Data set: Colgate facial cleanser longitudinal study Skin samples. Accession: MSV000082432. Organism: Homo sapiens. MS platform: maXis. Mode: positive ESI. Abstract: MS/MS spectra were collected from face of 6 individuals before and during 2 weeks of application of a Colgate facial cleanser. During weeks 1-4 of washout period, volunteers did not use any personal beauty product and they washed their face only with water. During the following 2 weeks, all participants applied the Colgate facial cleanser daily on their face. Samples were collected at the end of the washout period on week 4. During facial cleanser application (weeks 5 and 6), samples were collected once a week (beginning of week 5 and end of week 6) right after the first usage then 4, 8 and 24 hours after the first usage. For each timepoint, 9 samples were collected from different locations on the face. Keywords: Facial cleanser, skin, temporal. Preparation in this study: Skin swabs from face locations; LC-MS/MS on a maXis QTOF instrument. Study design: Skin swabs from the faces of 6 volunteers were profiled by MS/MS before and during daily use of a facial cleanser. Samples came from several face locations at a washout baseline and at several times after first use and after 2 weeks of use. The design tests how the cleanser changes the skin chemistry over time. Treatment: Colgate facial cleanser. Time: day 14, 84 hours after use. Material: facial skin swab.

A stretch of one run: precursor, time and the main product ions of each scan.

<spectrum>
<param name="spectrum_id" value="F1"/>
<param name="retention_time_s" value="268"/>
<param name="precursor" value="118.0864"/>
<mz>118.088 91.055 75.053</mz>
<int>1.00 0.11 0.19</int>
</spectrum>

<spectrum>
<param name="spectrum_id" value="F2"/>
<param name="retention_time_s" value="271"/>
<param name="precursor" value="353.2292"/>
<mz>353.231 351.262 351.209 351.150 350.430 335.203 334.146 331.316 316.221 300.225 293.175 272.162 269.195 266.027 249.087 247.107 237.188 202.011 194.147 173.121 164.114 123.114 119.085 102.102 95.084</mz>
<int>1.00 0.17 0.31 0.15 0.10 0.17 0.03 0.13 0.11 0.11 0.14 0.14 0.06 0.14 0.06 0.14 0.11 0.14 0.04 0.14 0.13 0.14 0.16 0.26 0.24</int>
</spectrum>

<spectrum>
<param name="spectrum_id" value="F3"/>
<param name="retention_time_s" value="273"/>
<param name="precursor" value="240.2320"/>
<mz>227.127 223.139 213.105 209.945 207.143 204.056 194.969 135.116 83.087</mz>
<int>0.65 0.35 0.50 0.14 0.39 0.29 0.30 1.00 0.50</int>
</spectrum>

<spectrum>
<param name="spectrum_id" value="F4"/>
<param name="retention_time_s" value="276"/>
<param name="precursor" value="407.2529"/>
<mz>407.255 405.262 389.227 388.224 373.235 371.234 369.008 367.200 365.963 355.893 345.163 342.196 341.223 341.100 250.219 223.137 209.112 199.117 185.128 139.051 129.051 96.053</mz>
<int>1.00 0.08 0.05 0.05 0.02 0.04 0.01 0.07 0.02 0.03 0.04 0.04 0.03 0.04 0.04 0.04 0.05 0.03 0.04 0.10 0.03 0.06</int>
</spectrum>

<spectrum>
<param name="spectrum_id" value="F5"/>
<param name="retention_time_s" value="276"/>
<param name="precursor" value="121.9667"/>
<mz>121.967 105.077 103.954</mz>
<int>1.00 0.23 0.09</int>
</spectrum>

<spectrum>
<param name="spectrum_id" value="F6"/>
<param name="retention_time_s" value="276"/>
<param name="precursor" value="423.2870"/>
<mz>423.284 421.289 421.219 421.184 409.267 399.946 391.187 386.281 375.212 371.262 351.245 345.194 331.104 301.168 293.228 279.202 278.215 265.154 260.136 252.129 245.139 241.229 240.233 240.085 239.115 233.112 184.075 146.977</mz>
<int>0.74 0.20 0.16 0.14 0.08 0.10 0.08 0.08 0.14 0.05 0.08 0.06 0.09 0.09 0.10 0.06 0.07 0.07 0.08 0.08 0.10 0.06 1.00 0.06 0.08 0.13 0.09 0.08</int>
</spectrum>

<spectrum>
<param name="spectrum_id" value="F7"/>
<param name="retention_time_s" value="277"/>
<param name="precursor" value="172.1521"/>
<mz>172.148 170.160 168.135 161.126 156.145 143.125 142.126 129.114 128.923 128.106 126.089 114.086 101.074</mz>
<int>0.44 0.10 0.31 0.12 0.14 0.13 0.55 0.15 0.04 1.00 0.08 0.11 0.15</int>
</spectrum>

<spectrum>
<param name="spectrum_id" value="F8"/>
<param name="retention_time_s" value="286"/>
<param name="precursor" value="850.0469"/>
<mz>850.050 809.005 808.000 675.983 563.966 543.963 451.949 319.930</mz>
<int>0.37 0.13 1.00 0.11 0.07 0.06 0.04 0.04</int>
</spectrum>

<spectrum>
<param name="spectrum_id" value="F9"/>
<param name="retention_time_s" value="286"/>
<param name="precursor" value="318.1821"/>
<mz>318.186 301.173 300.177 299.159 277.170 265.173 231.070 207.102 157.099 136.113 133.088</mz>
<int>0.21 0.21 0.14 1.00 0.11 0.09 0.11 0.13 0.14 0.13 0.14</int>
</spectrum>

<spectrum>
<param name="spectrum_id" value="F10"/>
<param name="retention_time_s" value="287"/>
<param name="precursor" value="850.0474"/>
<mz>850.041 809.003 807.994 675.973 319.937</mz>
<int>0.47 0.19 1.00 0.08 0.04</int>
</spectrum>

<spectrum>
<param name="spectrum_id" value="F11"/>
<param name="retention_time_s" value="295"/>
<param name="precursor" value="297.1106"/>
<mz>297.112 280.212 279.103 278.211 277.171 277.154 275.842 255.234 253.985 251.186 240.245 239.086 237.217 237.147 219.204 213.168 175.140 171.136 163.115 162.128 153.089</mz>
<int>1.00 0.10 0.21 0.25 0.18 0.20 0.24 0.28 0.17 0.23 0.18 0.05 0.18 0.21 0.21 0.20 0.18 0.29 0.20 0.20 0.34</int>
</spectrum>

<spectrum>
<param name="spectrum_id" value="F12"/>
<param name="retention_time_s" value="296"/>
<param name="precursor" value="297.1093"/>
<mz>297.108 281.240 280.233 280.202 279.196 261.225 257.244 237.230 233.232 232.165 209.155 207.163 191.051 185.159 175.160 175.109 171.138 159.149 131.079 122.105 103.039</mz>
<int>1.00 0.12 0.20 0.12 0.25 0.21 0.45 0.16 0.04 0.12 0.18 0.19 0.21 0.21 0.11 0.20 0.12 0.06 0.10 0.25 0.13</int>
</spectrum>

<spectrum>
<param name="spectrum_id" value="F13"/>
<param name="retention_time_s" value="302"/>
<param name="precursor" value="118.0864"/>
<mz>118.124 118.085</mz>
<int>0.10 1.00</int>
</spectrum>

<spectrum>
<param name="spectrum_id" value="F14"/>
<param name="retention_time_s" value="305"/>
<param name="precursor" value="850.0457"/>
<mz>850.044 809.005 808.002 675.988 655.986 563.964 543.955 299.165</mz>
<int>0.56 0.18 1.00 0.14 0.06 0.06 0.05 0.05</int>
</spectrum>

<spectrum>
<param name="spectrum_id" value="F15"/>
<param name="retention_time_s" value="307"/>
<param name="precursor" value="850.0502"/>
<mz>850.048 809.012 807.999 675.983 655.972 543.972 451.958 431.950 411.943 359.944</mz>
<int>0.38 0.13 1.00 0.11 0.06 0.05 0.04 0.05 0.05 0.06</int>
</spectrum>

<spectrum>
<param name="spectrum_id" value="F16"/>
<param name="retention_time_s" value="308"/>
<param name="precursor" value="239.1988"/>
<mz>239.196 223.161 223.136 221.186 195.133 166.050 164.073 163.073 153.970 127.075 113.095 96.089 95.086</mz>
<int>1.00 0.10 0.09 0.12 0.17 0.12 0.14 0.09 0.04 0.14 0.14 0.11 0.16</int>
</spectrum>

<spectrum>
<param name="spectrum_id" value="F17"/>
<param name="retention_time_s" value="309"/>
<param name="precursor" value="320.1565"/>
<mz>320.160 318.275 318.131 303.231 301.238 281.173 278.193 277.190 243.200 240.200 239.199 223.109 222.160 221.126 209.161 207.105 205.193 195.218 184.175 149.095 140.151 125.135 112.118 87.042 83.084</mz>
<int>0.06 0.09 0.04 0.07 0.04 0.05 0.05 0.05 0.05 0.25 1.00 0.07 0.10 0.06 0.05 0.14 0.05 0.06 0.06 0.06 0.06 0.16 0.07 0.07 0.07</int>
</spectrum>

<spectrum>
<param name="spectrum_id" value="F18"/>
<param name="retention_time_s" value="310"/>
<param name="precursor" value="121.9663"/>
<mz>121.966 103.958</mz>
<int>1.00 0.18</int>
</spectrum>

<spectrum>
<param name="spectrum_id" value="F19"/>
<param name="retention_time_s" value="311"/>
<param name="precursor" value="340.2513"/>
<mz>338.275 305.218 303.216 299.164 294.235 293.206 293.176 277.216 252.215 250.140 237.134 235.144 225.043 221.123 217.141 200.047 197.038 193.090 153.121 139.071 130.049 119.083 107.069</mz>
<int>0.25 0.23 0.19 0.81 0.10 0.13 0.12 0.16 0.20 0.05 0.21 0.16 0.24 0.23 0.18 0.19 0.14 0.17 0.26 0.19 0.18 0.18 1.00</int>
</spectrum>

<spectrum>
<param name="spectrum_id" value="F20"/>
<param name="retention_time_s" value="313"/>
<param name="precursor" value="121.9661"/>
<mz>121.968 121.102 121.028</mz>
<int>1.00 0.16 0.11</int>
</spectrum>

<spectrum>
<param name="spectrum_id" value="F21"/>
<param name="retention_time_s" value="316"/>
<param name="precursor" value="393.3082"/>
<mz>393.303 391.315 391.244 377.341 377.236 375.209 335.305 333.126 293.186 291.241 290.243 277.213 272.164 269.264 268.258 252.161 223.170 196.232 192.139 173.114 165.041 126.051</mz>
<int>1.00 0.02 0.07 0.06 0.07 0.09 0.14 0.07 0.06 0.11 0.21 0.03 0.05 0.07 0.19 0.06 0.05 0.04 0.08 0.05 0.08 0.06</int>
</spectrum>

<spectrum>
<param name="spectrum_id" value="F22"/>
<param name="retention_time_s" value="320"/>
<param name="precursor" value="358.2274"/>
<mz>356.288 352.151 342.197 341.196 341.167 339.076 299.224 278.265 264.257 262.249 261.243 253.232 189.030 187.029 143.103 135.111 108.060 107.070 97.104 85.030</mz>
<int>0.05 0.05 0.07 0.24 0.05 0.04 0.10 0.13 0.07 0.09 1.00 0.06 0.06 0.21 0.04 0.04 0.05 0.33 0.05 0.09</int>
</spectrum>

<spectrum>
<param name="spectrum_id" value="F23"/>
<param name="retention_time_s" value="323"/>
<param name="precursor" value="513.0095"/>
<mz>513.008 511.015 439.001 437.002 436.006 435.002 360.999 358.994 284.991 282.988 206.981 178.951 109.006 98.985</mz>
<int>0.31 0.16 0.07 0.41 0.04 0.30 0.21 0.17 0.14 0.33 1.00 0.04 0.07 0.08</int>
</spectrum>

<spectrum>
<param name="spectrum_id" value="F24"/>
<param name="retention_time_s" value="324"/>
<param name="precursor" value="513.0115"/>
<mz>513.009 511.015 438.995 437.005 435.000 360.995 359.990 358.997 284.983 283.986 282.991 206.982 98.984</mz>
<int>0.15 0.13 0.10 0.24 0.15 0.12 0.05 0.22 0.08 0.05 0.33 1.00 0.06</int>
</spectrum>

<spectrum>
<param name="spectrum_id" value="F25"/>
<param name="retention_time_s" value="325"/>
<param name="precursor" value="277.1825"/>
<mz>261.210 259.194 255.070 254.150 253.142 239.140 235.207 235.130 209.191 207.110 197.084 194.202 193.088 169.084 165.163 163.147 163.046 137.134 135.121 124.118 113.135 113.093 109.104 105.066 95.085</mz>
<int>0.43 0.35 0.31 0.58 0.54 0.32 0.27 0.29 0.40 0.76 0.53 0.28 0.55 0.35 0.60 0.39 0.59 0.38 0.47 0.42 0.35 0.27 0.56 0.40 1.00</int>
</spectrum>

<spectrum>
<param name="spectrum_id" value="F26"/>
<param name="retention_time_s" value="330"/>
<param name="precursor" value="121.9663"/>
<mz>121.965 116.841 103.956 100.953</mz>
<int>1.00 0.04 0.06 0.12</int>
</spectrum>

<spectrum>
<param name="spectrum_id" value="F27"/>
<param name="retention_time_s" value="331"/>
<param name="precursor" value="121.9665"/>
<mz>121.965 90.950</mz>
<int>1.00 0.05</int>
</spectrum>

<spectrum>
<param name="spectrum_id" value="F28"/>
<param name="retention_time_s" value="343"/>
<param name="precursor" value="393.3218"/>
<mz>393.325 391.257 391.021 373.239 349.189 335.268 285.188 254.193 243.227 239.150 205.150 190.946 159.116 155.106 149.131 133.087 115.035 110.071 109.095 99.116 89.061</mz>
<int>1.00 0.15 0.23 0.17 0.28 0.11 0.14 0.34 0.14 0.59 0.16 0.24 0.29 0.18 0.36 0.41 0.24 0.42 0.16 0.09 1.00</int>
</spectrum>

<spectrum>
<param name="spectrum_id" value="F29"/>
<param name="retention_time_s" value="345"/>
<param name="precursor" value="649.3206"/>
<mz>649.319 571.439 570.431 569.425 529.367 415.249 377.197 298.242 297.239 294.200 287.260 243.233 239.154 177.110 155.182 133.086 97.101</mz>
<int>0.41 0.05 0.49 1.00 0.06 0.07 0.14 0.07 0.87 0.07 0.14 0.11 0.06 0.13 0.07 0.18 0.04</int>
</spectrum>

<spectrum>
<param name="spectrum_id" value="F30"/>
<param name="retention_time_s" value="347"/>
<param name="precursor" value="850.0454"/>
<mz>850.050 808.999 808.002 768.509 767.510 675.981 563.959 543.962 411.943</mz>
<int>0.40 0.13 1.00 0.04 0.16 0.15 0.04 0.05 0.05</int>
</spectrum>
